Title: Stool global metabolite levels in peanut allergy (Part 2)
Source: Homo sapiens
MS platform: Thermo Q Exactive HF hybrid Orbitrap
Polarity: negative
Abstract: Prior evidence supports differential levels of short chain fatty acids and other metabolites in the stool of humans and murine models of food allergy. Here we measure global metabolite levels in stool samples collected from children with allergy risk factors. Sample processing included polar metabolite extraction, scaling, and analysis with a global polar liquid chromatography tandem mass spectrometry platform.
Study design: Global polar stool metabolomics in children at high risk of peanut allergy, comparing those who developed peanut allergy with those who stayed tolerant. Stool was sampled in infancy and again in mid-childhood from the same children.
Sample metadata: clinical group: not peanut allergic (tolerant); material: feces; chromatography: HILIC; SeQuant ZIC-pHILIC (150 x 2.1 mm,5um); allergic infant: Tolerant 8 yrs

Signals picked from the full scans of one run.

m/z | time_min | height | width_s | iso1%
270.0617 | 11.70 | 6.5e4 | 15 | -
117.0186 | 11.70 | 4.5e4 | 11 | -
155.0343 | 11.70 | 4.5e4 | 24 | -
269.0665 | 11.70 | 4.4e4 | 16 | -
248.0231 | 11.70 | 3.9e4 | 11 | -
114.9354 | 11.70 | 3.9e4 | 16 | -
196.0608 | 11.70 | 3.7e4 | 9 | -
86.3647 | 11.70 | 3.6e4 | 6 | -
107.8801 | 11.70 | 3.5e4 | 9 | -
124.0395 | 11.70 | 3.4e4 | 11 | -
121.7868 | 11.70 | 3.4e4 | 15 | -
186.0253 | 11.72 | 1.1e5 | 14 | -
320.0107 | 11.72 | 1.0e5 | 11 | -
146.4647 | 11.72 | 8.5e4 | 12 | -
258.0381 | 11.72 | 8.4e4 | 12 | -
145.6271 | 11.72 | 8.2e4 | 12 | -
276.0721 | 11.72 | 7.0e4 | 22 | -
176.0557 | 11.72 | 6.9e4 | 35 | -
295.0666 | 11.72 | 5.9e4 | 12 | -
149.0598 | 11.72 | 5.8e4 | 22 | -
299.1358 | 11.72 | 5.0e4 | 23 | -
315.0684 | 11.72 | 4.5e4 | 14 | -
190.0350 | 11.72 | 4.1e4 | 9 | -
277.0564 | 11.72 | 3.9e4 | 31 | -
484.1156 | 11.72 | 3.8e4 | 9 | -
98.9658 | 11.72 | 3.7e4 | 54 | -
293.0990 | 11.75 | 2.3e5 | 12 | -
234.0616 | 11.75 | 1.6e5 | 20 | -
147.0421 | 11.75 | 1.5e5 | 15 | -
121.0286 | 11.75 | 1.5e5 | 30 | -
225.0071 | 11.75 | 1.3e5 | 20 | -
357.1036 | 11.75 | 1.3e5 | 24 | -
223.0277 | 11.75 | 1.1e5 | 14 | -
337.0629 | 11.75 | 9.9e4 | 17 | -
249.0613 | 11.75 | 9.7e4 | 19 | -
287.0771 | 11.75 | 9.3e4 | 29 | -
488.1616 | 11.75 | 8.8e4 | 15 | -
78.9578 | 11.75 | 7.8e4 | 17 | -
199.0242 | 11.75 | 6.7e4 | 19 | -
92.0206 | 11.75 | 6.7e4 | 15 | -
